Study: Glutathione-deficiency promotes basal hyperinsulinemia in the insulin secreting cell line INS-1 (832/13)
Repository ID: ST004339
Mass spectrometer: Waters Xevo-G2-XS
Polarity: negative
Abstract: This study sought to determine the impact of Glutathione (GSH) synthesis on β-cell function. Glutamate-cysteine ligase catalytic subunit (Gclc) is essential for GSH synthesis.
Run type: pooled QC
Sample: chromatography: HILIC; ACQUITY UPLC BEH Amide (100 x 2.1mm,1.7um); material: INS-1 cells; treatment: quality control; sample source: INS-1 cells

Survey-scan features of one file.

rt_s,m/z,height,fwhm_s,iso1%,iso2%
439,291.395,3.5e4,3,-,-
439,619.069,8.9e3,3,23,-
439,141.016,5.6e3,47,15,-
439,778.156,5.4e3,3,31,-
440,274.055,6.5e3,3,-,-
440,422.140,5.6e3,4,-,-
440,381.113,1.6e4,3,-,-
440,453.075,1.5e4,3,19,13
440,315.084,1.2e4,3,31,14
440,248.973,7.8e3,33,-,-
440,333.092,2.0e4,2,14,-
440,315.080,1.1e4,2,33,-
441,346.088,8.9e3,2,23,-
441,325.184,1.8e4,12,20,8
441,241.013,1.1e4,4,-,-
442,296.869,2.9e4,6,-,-
442,314.880,1.9e4,14,-,-
442,388.057,1.0e4,6,-,-
442,374.846,1.0e4,6,-,-
442,271.057,4.5e4,2,11,-
442,289.068,1.8e4,2,-,-
442,404.129,1.0e4,3,-,-
442,228.051,2.4e4,3,-,-
442,387.044,2.3e4,5,-,-
442,246.061,1.7e4,3,-,-
442,311.168,1.2e4,12,20,6
442,339.200,6.2e3,13,-,-
442,237.090,5.5e3,4,-,-
443,877.324,1.6e4,3,44,12
443,128.034,5.6e3,13,-,-
443,383.076,2.1e4,3,-,-
443,322.044,6.1e4,3,-,-
443,548.089,1.5e4,3,23,-
443,356.989,1.5e4,3,8,-
443,188.055,8.8e3,2,-,-
443,519.051,8.2e3,2,18,-
444,712.761,7.9e3,3,70,-
444,442.008,5.8e3,3,-,-
444,399.923,5.5e4,3,-,-
444,243.019,3.3e4,2,-,-
